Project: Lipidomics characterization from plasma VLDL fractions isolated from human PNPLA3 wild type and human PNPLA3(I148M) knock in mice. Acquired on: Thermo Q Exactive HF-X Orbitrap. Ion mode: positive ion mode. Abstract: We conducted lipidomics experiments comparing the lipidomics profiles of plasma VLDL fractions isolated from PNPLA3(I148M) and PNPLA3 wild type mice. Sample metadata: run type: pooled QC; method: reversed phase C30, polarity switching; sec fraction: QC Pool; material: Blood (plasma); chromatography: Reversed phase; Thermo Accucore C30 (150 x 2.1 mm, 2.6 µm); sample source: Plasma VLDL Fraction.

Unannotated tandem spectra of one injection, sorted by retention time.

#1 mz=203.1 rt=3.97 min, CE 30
54.0/80
65.4/75
73.0/76
77.2/75
77.2/100
77.3/86
80.7/89
84.4/84
144.6/82
203.0/77

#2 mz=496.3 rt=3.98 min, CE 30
62.9/25
65.4/21
67.7/21
120.8/24
150.9/21
222.4/100
250.7/24
255.4/23
301.5/34
475.3/24

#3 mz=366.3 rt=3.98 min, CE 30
63.0/14
65.5/13
74.2/15
77.3/13
80.9/13
98.6/13
110.6/13
205.0/16
221.0/100
301.5/22

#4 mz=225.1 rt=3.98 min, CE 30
58.1/36
62.8/46
65.3/34
73.7/40
115.3/42
115.6/38
191.6/39
192.9/38
217.7/35
224.9/100

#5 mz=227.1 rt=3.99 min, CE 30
51.2/43
51.6/44
66.9/41
68.6/42
91.3/44
105.5/44
106.5/43
108.9/47
224.9/100
225.1/74

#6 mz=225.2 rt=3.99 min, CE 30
68.0/29
84.7/25
88.5/29
113.9/23
139.5/23
155.2/23
177.5/22
182.4/24
212.9/26
222.8/100

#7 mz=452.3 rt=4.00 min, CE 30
62.8/23
65.3/27
70.9/23
80.7/23
99.3/23
130.4/23
218.3/25
223.5/100
301.5/32
402.6/31

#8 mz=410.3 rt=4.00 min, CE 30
56.6/40
62.8/43
92.4/46
95.5/42
114.1/41
157.9/43
174.6/47
224.9/100
282.3/40
410.0/43

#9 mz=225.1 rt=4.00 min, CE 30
57.0/55
65.9/73
70.3/67
92.9/59
96.5/64
143.2/59
224.9/100
225.1/70

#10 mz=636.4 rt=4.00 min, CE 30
63.3/38
65.4/37
68.0/40
70.9/47
74.0/38
74.1/45
90.9/38
102.1/36
119.4/38
224.2/100

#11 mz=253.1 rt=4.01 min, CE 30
65.3/27
68.1/31
70.9/28
84.4/25
89.2/28
102.1/31
121.7/26
191.4/26
206.2/27
223.0/100

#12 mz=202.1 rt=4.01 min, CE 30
50.2/65
53.6/69
57.3/67
68.0/100
70.8/67
84.5/66
97.1/78
105.5/67
125.3/77
134.1/67

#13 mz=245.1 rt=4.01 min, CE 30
59.4/44
62.5/46
76.8/44
77.8/42
77.8/45
88.0/49
95.6/45
184.1/42
219.7/42
225.6/100

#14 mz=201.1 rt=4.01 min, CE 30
53.0/79
73.7/90
84.1/87
112.2/89
133.7/91
137.8/100
142.1/85

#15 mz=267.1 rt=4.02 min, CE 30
65.0/39
70.0/36
73.6/36
76.8/43
110.7/37
148.8/38
180.8/41
215.4/38
224.7/100
227.0/43

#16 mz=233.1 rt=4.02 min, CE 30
58.8/49
65.7/51
69.6/48
79.6/49
80.1/52
108.0/50
163.4/62
209.3/52
224.7/100
225.1/53

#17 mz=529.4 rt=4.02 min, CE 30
50.2/13
55.9/12
65.4/15
68.0/14
79.1/14
91.7/13
220.9/100
301.5/22
311.4/13
459.0/16

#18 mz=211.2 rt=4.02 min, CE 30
50.2/83
58.2/80
77.9/95
140.8/100
208.8/98

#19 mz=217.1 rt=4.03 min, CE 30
62.8/100
62.8/85
65.3/97
65.3/81
80.6/80
140.4/76
141.3/83
151.1/86
208.6/82
210.2/83

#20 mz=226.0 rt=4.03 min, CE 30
51.8/70
56.2/69
65.6/69
65.9/68
85.1/100
121.8/81
139.8/71
144.1/70
172.2/71
210.9/71

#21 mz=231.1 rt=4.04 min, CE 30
56.8/15
65.4/16
65.4/17
65.4/19
77.2/15
80.7/15
102.1/16
164.6/18
178.2/14
221.4/100

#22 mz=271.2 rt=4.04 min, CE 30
53.9/32
58.5/30
65.3/30
68.0/33
77.1/32
84.3/34
111.1/28
186.4/29
208.2/31
225.4/100

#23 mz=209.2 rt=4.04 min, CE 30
57.4/67
60.4/72
68.0/100
70.9/85
77.2/67
88.3/73
95.5/73
102.1/72
110.4/67
139.2/67

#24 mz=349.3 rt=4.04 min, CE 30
53.1/23
56.8/25
58.7/23
102.5/25
120.4/28
140.4/26
208.9/26
222.6/100
225.1/34
301.5/50

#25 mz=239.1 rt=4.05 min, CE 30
52.3/25
59.0/25
65.2/27
68.1/29
77.2/25
89.1/26
141.4/28
145.6/29
150.0/26
222.8/100

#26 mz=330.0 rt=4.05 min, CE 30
65.3/20
67.6/16
68.0/19
77.2/19
136.6/17
141.8/16
159.5/21
190.4/17
221.8/100
301.5/35

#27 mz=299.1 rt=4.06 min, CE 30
50.8/34
56.5/32
68.6/34
68.8/36
77.8/34
93.9/30
108.2/34
223.3/100
223.3/33
225.1/40

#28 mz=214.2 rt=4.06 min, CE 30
51.1/81
53.6/81
58.6/84
65.3/100
84.5/81
110.7/86
133.3/93
141.2/88
141.3/89

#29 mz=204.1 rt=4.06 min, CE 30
62.8/100
62.9/94
65.3/95
107.0/98
111.5/90
113.3/99
135.6/96
150.1/93
154.4/91
191.8/98

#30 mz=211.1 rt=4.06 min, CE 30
59.7/72
63.0/94
65.9/86
68.6/84
89.3/100
96.1/89
146.1/92
181.4/81

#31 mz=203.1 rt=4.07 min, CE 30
54.0/93
65.3/96
73.9/94
81.7/94
82.8/87
88.2/95
94.7/86
135.3/100
142.3/94
193.8/85

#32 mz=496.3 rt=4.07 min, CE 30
60.7/21
85.6/21
99.3/20
121.0/23
174.3/20
221.2/100
301.5/29
307.6/22
375.0/21
386.1/23

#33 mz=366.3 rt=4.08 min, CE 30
62.8/40
63.2/42
73.9/42
75.0/40
79.1/37
101.3/45
107.7/37
171.1/44
222.9/40
224.9/100

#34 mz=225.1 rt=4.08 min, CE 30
58.6/13
65.5/13
68.1/15
71.0/18
78.2/13
84.9/13
120.8/14
160.5/12
168.1/13
220.7/100

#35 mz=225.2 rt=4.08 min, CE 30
58.5/32
65.3/36
68.0/45
70.9/36
76.0/32
77.2/32
102.8/31
125.2/31
222.7/60
222.8/100

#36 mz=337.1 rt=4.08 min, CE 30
65.4/18
68.1/16
68.8/16
175.0/16
182.0/16
182.5/17
221.2/100
227.1/16
274.1/16
301.5/33

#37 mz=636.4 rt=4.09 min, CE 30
55.1/17
60.6/18
69.0/18
77.3/18
84.5/23
186.5/18
221.6/100
242.2/20
253.1/17
397.7/20

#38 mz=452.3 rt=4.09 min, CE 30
62.8/49
68.0/59
70.9/62
92.7/52
113.2/54
128.4/49
223.5/100
268.3/58
376.7/61
436.4/66

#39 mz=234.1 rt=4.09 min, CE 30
65.4/16
65.4/17
74.0/17
75.2/18
80.7/17
106.0/17
107.2/17
108.8/19
221.9/100
224.7/21

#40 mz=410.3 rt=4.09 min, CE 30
58.7/31
61.0/31
102.1/31
137.2/34
221.9/57
221.9/100
301.5/31
318.2/32
333.8/31
368.2/32

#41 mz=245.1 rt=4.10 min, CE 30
53.6/48
64.8/44
67.9/59
71.1/46
74.2/43
84.5/51
108.7/44
137.5/43
224.2/100
224.2/58

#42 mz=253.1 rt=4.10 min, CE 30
62.9/33
65.4/39
68.1/32
71.0/33
83.4/30
150.0/30
151.5/33
165.4/30
223.0/100
235.5/31

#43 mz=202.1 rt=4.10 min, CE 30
50.1/67
65.8/100
67.3/72
68.7/90
86.6/74
132.0/69

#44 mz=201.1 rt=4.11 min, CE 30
53.5/81
65.6/82
66.0/86
70.2/95
75.8/90
95.2/80
112.0/100
133.9/91
165.9/82
196.8/96

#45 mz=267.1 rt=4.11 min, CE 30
57.5/25
65.5/21
71.0/22
102.4/21
119.8/26
131.2/21
171.1/22
189.0/20
221.1/52
221.1/100

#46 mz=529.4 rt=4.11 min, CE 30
59.9/25
68.0/28
92.1/25
195.0/32
217.4/25
222.5/100
224.4/26
301.5/43
333.6/24
416.1/24

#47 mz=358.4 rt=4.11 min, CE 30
56.3/49
65.8/49
87.8/47
119.4/51
121.0/47
166.3/48
188.4/49
222.5/95
222.5/100
301.5/74

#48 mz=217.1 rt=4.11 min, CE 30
68.2/77
68.2/78
68.2/82
71.1/97
74.1/76
74.3/100
92.9/80
128.9/82
165.6/74
177.6/77

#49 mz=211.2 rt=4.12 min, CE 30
54.4/74
60.9/100
66.0/84
66.1/79
71.5/83
71.5/96
78.3/75
86.2/84
106.0/80
149.8/91

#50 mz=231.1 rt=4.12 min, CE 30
62.9/57
65.4/55
68.2/55
70.9/66
73.9/59
81.0/53
181.5/57
208.6/67
224.5/100
224.6/80

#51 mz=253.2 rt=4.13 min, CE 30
61.2/66
71.1/67
72.1/72
87.5/64
99.8/62
123.9/61
134.1/61
152.6/62
224.2/92
224.2/100

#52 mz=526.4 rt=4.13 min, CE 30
60.8/39
65.3/46
68.1/42
121.8/37
208.3/40
223.8/73
223.8/100
301.5/66
497.6/42
501.5/42

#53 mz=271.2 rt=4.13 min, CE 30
65.3/19
71.0/18
74.0/19
77.4/21
80.7/18
84.5/17
130.0/17
136.5/18
188.9/18
221.4/100

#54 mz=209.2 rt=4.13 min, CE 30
60.8/87
64.2/87
65.3/97
68.5/89
69.0/92
99.6/96
100.7/89
125.6/89
159.5/83
190.8/100

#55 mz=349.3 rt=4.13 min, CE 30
59.2/35
65.9/39
71.4/35
87.5/36
125.3/35
147.8/35
222.6/52
222.6/100
301.5/39
302.6/35

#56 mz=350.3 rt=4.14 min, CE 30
62.7/30
62.8/31
62.9/29
73.9/30
107.9/28
137.2/28
159.1/32
222.9/100
268.2/30
301.5/31

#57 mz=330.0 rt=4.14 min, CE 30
55.8/34
62.5/37
62.7/36
65.3/34
67.6/37
77.1/36
80.8/34
125.5/35
165.2/38
224.6/100

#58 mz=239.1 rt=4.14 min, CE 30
52.6/22
53.4/21
62.9/21
69.3/25
77.1/27
123.5/21
140.3/20
169.9/21
222.5/100
232.6/20

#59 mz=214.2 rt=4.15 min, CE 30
61.1/86
62.9/83
68.1/86
72.2/85
79.5/83
102.1/92
124.7/98
136.2/88
159.9/100
178.7/92

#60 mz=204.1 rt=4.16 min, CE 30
65.4/79
65.4/78
75.8/81
80.6/85
84.4/100
102.1/83
115.3/85
124.9/81
133.3/92
150.2/82
